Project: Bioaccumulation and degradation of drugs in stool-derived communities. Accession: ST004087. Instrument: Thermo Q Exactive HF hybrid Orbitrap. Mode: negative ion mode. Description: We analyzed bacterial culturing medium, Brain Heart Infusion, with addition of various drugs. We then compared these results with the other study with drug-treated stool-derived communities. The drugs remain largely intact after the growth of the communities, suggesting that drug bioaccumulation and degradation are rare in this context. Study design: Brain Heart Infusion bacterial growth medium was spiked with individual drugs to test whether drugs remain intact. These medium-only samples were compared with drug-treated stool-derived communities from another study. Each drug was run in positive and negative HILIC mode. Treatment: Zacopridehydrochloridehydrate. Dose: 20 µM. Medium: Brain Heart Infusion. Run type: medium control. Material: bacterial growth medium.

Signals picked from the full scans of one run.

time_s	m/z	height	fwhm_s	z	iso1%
175	196.950	1.3e6	2	-	-
175	202.083	7.3e5	3	-	-
175	342.144	6.9e5	2	-	-
175	294.928	5.3e5	2	-	-
175	420.022	4.7e5	2	-	-
175	158.925	4.7e5	2	-	-
175	301.188	4.3e5	4	-	-
175	443.632	4.1e5	2	-	-
175	178.940	3.7e5	2	-	-
175	488.878	3.7e5	2	-	-
175	257.114	3.5e5	2	-	-
175	358.066	2.7e5	2	-	-
175	97.238	2.6e5	2	-	-
175	178.884	2.5e5	2	-	-
175	412.883	2.5e5	2	-	-
175	443.192	2.0e5	2	-	-
175	73.230	1.9e5	2	-	-
175	314.906	1.9e5	2	-	-
175	73.232	1.7e5	2	-	-
175	133.036	1.5e5	2	-	-
175	80.963	1.3e5	2	-	-
175	303.131	6.3e5	3	-	-
175	191.012	4.9e5	3	-	-
175	164.956	4.7e5	3	-	-
175	216.928	4.3e5	2	-	-
175	401.108	4.2e5	2	-	-
175	210.962	4.1e5	2	-	-
175	112.936	3.2e5	2	-	-
175	204.015	3.2e5	2	-	-
175	96.701	2.9e5	2	-	-
175	376.136	2.8e5	2	-	-
175	331.055	2.7e5	2	-	-
175	485.202	2.7e5	3	-	-
175	277.033	2.2e5	2	-	-
176	460.028	5.7e5	2	-	-
176	199.001	3.4e5	1	-	-
176	412.113	3.0e5	2	-	-
176	372.082	2.3e5	2	-	-
176	406.075	2.2e5	2	-	-
176	332.110	2.0e5	3	-	-
176	270.157	1.5e5	3	-	-
176	369.058	9.5e5	1	-	-
176	383.059	8.0e5	1	-	-
176	300.049	4.7e5	2	-	-
176	433.158	3.9e5	3	-	-
176	330.071	3.2e5	3	-	-
176	248.077	2.3e5	2	-	-
177	274.105	1.3e6	3	-	-
177	328.174	5.8e5	2	-	-
177	362.121	5.5e5	3	-	-
177	61.987	3.3e5	12	-	-
177	404.131	2.8e5	2	-	-
177	297.083	2.6e5	2	-	-
177	307.115	2.1e5	3	-	-
177	220.082	1.9e5	3	-	-
177	423.665	1.8e5	4	-	-
177	309.132	1.5e6	2	-	-
177	393.222	1.5e6	2	1	13
177	174.101	1.5e6	2	-	-
177	246.073	1.4e6	2	-	-
177	445.193	1.3e6	2	-	-
177	188.067	1.2e6	2	-	-
177	259.105	1.1e6	2	-	-
177	266.088	1.1e6	3	1	9
177	156.077	1.1e6	2	-	-
177	619.305	8.7e5	2	-	-
177	567.334	8.1e5	2	-	-
177	180.148	7.7e5	2	-	-
177	155.059	7.2e5	2	-	-
177	195.051	6.1e5	4	-	-
177	93.045	5.1e5	2	-	-
177	673.270	4.8e5	3	1	41
177	444.246	4.7e5	3	-	-
177	420.174	4.4e5	3	-	-
177	236.077	4.3e5	4	-	-
177	250.093	3.5e5	3	-	-
177	351.141	3.2e5	2	-	-
177	531.279	2.7e5	3	-	-
177	673.316	2.7e5	2	-	-
177	262.104	2.3e5	4	-	-
177	386.241	1.9e5	4	-	-
177	346.137	1.8e5	3	-	-
177	114.055	1.7e5	3	-	-
177	173.745	1.7e5	2	-	-
177	172.466	1.5e5	2	-	-
177	308.099	1.3e6	3	1	11
177	242.151	1.1e6	3	-	-
177	345.214	9.2e5	2	-	-
177	292.115	9.0e5	2	-	-
177	100.933	6.4e5	10	-	-
177	289.115	6.0e5	2	-	-
177	239.115	5.8e5	2	-	-
177	472.205	4.9e5	1	-	-
177	505.179	4.4e5	3	-	-
177	376.102	3.4e5	3	-	-
177	379.136	2.7e5	2	-	-
177	110.071	2.5e5	2	-	-
177	375.152	2.1e5	3	-	-
177	165.040	2.1e5	3	-	-
177	217.083	1.8e5	3	-	-
177	108.056	1.6e5	3	-	-
177	501.268	1.5e5	4	-	-
177	416.215	1.4e5	3	-	-
178	260.089	1.6e6	6	1	7
178	373.209	1.4e6	3	1	13
178	179.056	1.4e6	3	1	8
178	243.062	1.4e6	2	-	-
178	211.083	1.3e6	2	1	8
178	116.928	1.1e6	3	-	-
178	215.067	1.0e6	3	-	-
178	171.041	9.7e5	2	-	-
178	287.173	9.4e5	2	-	-
178	290.099	6.7e5	3	-	-
178	153.148	6.3e5	2	-	-
178	406.220	6.3e5	2	-	-
178	280.104	6.2e5	3	-	-
178	162.040	6.2e5	3	-	-
178	189.051	5.6e5	3	-	-
178	320.110	5.4e5	3	-	-
178	358.210	5.4e5	2	-	-
178	325.162	5.0e5	2	-	-
178	423.163	4.8e5	4	-	-
178	331.126	4.5e5	2	-	-
178	388.220	3.5e5	1	-	-
178	460.242	3.5e5	3	1	37
178	367.136	3.3e5	2	-	-
178	146.095	3.3e5	1	-	-
178	372.225	3.3e5	2	-	-
178	387.152	3.3e5	3	-	-
178	516.279	3.1e5	2	-	-
178	420.236	3.0e5	2	-	-
178	430.231	2.9e5	4	-	-
178	305.018	2.8e5	2	-	-
178	276.084	2.6e5	4	-	-
178	296.136	2.4e5	2	-	-
178	391.147	2.3e5	3	-	-
178	814.794	2.3e5	2	-	-
178	340.163	2.2e5	3	-	-
178	402.236	2.0e5	3	-	-
178	474.257	1.8e5	2	-	-
178	432.174	1.7e5	3	-	-
178	135.029	1.6e5	3	-	-
178	432.246	1.5e5	2	-	-
178	441.210	1.5e5	2	-	-
178	370.210	1.4e5	2	-	-
178	429.247	1.4e5	3	-	-
178	388.147	9.4e5	2	-	-
178	460.224	7.6e5	2	1	14
178	337.125	6.3e5	3	-	-
178	492.294	6.0e5	2	1	25
178	359.194	5.1e5	3	-	-
178	361.137	4.6e5	3	-	-
178	382.173	4.6e5	2	-	-
178	365.120	4.0e5	3	-	-
178	317.110	3.7e5	4	-	-
178	245.089	3.5e5	2	-	-
178	317.183	2.7e5	3	-	-
178	326.147	2.5e5	3	-	-
178	318.094	2.2e5	2	-	-
178	357.104	2.1e5	3	-	-
178	444.174	2.1e5	2	-	-
178	403.147	2.0e5	3	-	-
178	395.131	2.0e5	4	-	-
178	201.124	1.6e5	3	-	-
178	419.142	1.6e5	3	-	-
178	479.200	1.6e5	2	-	-
178	428.227	1.6e5	2	-	-
178	318.167	1.4e5	3	-	-
179	115.920	6.6e5	10	-	-
179	497.102	5.7e5	2	1	20
179	418.158	1.6e5	3	-	-
179	445.242	1.5e5	1	-	-
179	282.121	1.3e6	3	-	-
179	491.163	1.1e6	3	1	24
179	348.105	8.0e5	3	1	15
179	519.158	3.6e5	2	1	40
179	316.115	3.1e5	4	-	-
179	242.078	3.0e5	2	-	-
179	312.132	2.0e5	3	-	-
179	314.055	1.6e5	2	-	-
179	306.094	1.6e5	2	-	-
179	314.113	1.5e5	2	-	-
180	294.083	1.2e6	4	1	12
180	245.125	9.2e5	2	1	10
180	274.152	7.5e5	2	-	-
180	229.046	4.2e5	3	-	-
180	462.185	3.5e5	3	-	-
180	217.119	3.2e5	6	-	-
180	532.238	3.1e5	2	-	-
180	191.009	3.0e5	2	-	-
180	660.809	2.9e5	4	2	79
180	490.180	2.5e5	2	-	-
180	520.750	2.3e5	2	2	56
180	540.172	2.2e5	2	-	-
180	681.178	1.8e5	2	-	-
180	201.051	7.0e5	3	-	-
180	345.178	4.8e5	3	-	-
180	317.147	4.2e5	5	-	-
180	404.142	3.7e5	3	-	-
180	224.067	3.6e5	3	-	-
